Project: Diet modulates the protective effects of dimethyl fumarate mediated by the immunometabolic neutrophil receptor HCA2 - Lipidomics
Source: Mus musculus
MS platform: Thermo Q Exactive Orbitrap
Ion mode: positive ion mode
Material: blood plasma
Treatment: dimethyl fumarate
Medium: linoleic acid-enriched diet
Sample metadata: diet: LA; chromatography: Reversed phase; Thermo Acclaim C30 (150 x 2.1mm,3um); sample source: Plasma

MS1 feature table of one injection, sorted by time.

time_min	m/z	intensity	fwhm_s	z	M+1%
7.50	693.445	9.9e5	16	-	-
7.50	884.535	8.1e5	17	-	-
7.50	834.520	6.6e5	16	-	-
7.50	810.477	6.6e5	13	-	-
7.50	849.578	5.7e5	19	-	-
7.50	850.541	3.9e5	13	-	-
7.56	623.502	6.1e6	17	1	54
7.56	1474.837	1.6e6	13	1	82
7.56	712.490	1.4e6	10	-	-
7.61	826.534	9.6e6	16	-	-
7.61	1534.075	7.8e6	23	1	98
7.61	1486.081	6.9e6	13	1	97
7.61	1508.063	6.1e6	13	1	97
7.61	1558.077	4.8e6	20	1	113
7.61	824.577	3.7e6	17	1	50
7.61	743.568	2.6e6	13	-	-
7.61	742.535	1.6e6	26	-	-
7.61	1180.808	1.3e6	10	2	97
7.61	1156.304	1.1e6	20	1	61
7.61	1583.584	7.6e5	33	-	-
7.61	914.508	7.3e5	13	-	-
7.61	1205.314	6.4e5	27	-	-
7.61	708.550	6.2e5	17	-	-
7.67	880.582	1.1e7	13	1	56
7.67	1584.093	9.4e6	17	1	106
7.67	1512.095	8.4e6	24	1	89
7.67	846.521	5.9e6	27	1	50
7.67	803.601	3.1e6	30	1	44
7.67	1608.093	2.7e6	23	1	100
7.67	1517.102	2.3e6	10	1	118
7.67	1445.102	2.2e6	13	-	-
7.67	794.508	2.2e6	20	1	45
7.67	1227.751	2.1e6	13	1	67
7.67	1496.125	1.8e6	10	-	-
7.67	802.589	1.7e6	30	-	-
7.67	1249.736	1.6e6	13	1	69
7.67	814.533	1.4e6	17	1	55
7.67	1168.808	1.2e6	27	2	86
7.67	1602.071	9.8e5	23	-	-
7.67	1003.191	7.2e5	20	-	-
7.67	1549.100	6.0e5	20	-	-
7.67	649.517	5.6e5	13	-	-
7.67	767.541	5.1e5	13	-	-
7.67	836.491	4.2e5	17	-	-
7.72	1562.111	1.3e7	27	1	95
7.72	1612.127	7.4e6	14	1	107
7.72	549.486	6.6e6	17	1	36
7.72	1634.110	6.5e6	14	1	90
7.72	896.536	6.3e6	14	1	45
7.72	692.521	6.2e6	20	1	38
7.72	738.505	5.6e6	10	1	44
7.72	597.485	2.5e6	14	-	-
7.72	844.521	2.3e6	17	1	58
7.72	814.591	2.0e6	14	1	50
7.72	1206.322	1.8e6	20	2	106
7.72	788.519	1.5e6	14	1	51
7.72	1652.082	1.3e6	17	-	-
7.72	1585.604	1.1e6	20	-	-
7.72	1231.832	1.0e6	17	-	-
7.72	809.518	9.9e5	17	-	-
7.72	1545.064	9.9e5	10	1	80
7.72	1596.093	9.9e5	10	1	80
7.72	1566.044	9.3e5	20	-	-
7.72	865.618	7.6e5	24	-	-
7.72	980.680	6.8e5	17	2	97
7.72	1570.069	6.5e5	27	-	-
7.72	1494.050	5.9e5	20	-	-
7.72	1215.308	5.5e5	13	-	-
7.78	734.576	7.4e6	13	1	43
7.78	554.512	4.8e6	13	-	-
7.78	445.366	1.2e6	14	-	-
7.78	1218.324	7.7e5	14	1	112
7.78	959.168	6.7e5	27	-	-
7.78	1620.095	5.3e5	24	-	-
7.84	818.566	8.7e6	20	1	52
7.84	1537.099	5.4e6	30	-	-
7.84	741.551	2.3e6	13	-	-
7.84	1661.049	1.9e6	21	-	-
7.84	786.539	1.7e6	14	1	46
7.84	1193.314	1.0e6	20	2	134
7.84	1709.052	9.4e5	17	-	-
7.84	1593.090	7.6e5	30	-	-
7.89	859.530	1.1e7	13	1	56
7.89	881.513	1.0e7	13	1	52
7.89	774.564	4.1e6	17	1	44
7.89	903.496	3.5e6	13	-	-
7.89	1665.084	3.3e6	17	1	85
7.89	1615.069	2.9e6	21	1	96
7.89	1735.082	2.6e6	10	-	-
7.89	715.574	2.0e6	17	1	48
7.89	1638.054	1.8e6	20	1	161
7.89	1737.090	1.4e6	14	-	-
7.89	1720.062	1.3e6	17	1	58
7.89	740.520	1.2e6	37	-	-
7.89	1743.044	7.4e5	17	-	-
7.89	762.506	6.7e5	24	-	-
7.89	1674.063	5.2e5	50	-	-
7.89	1578.095	4.7e5	24	-	-
7.95	1586.108	1.2e7	17	1	91
7.95	1538.111	1.1e7	14	1	84
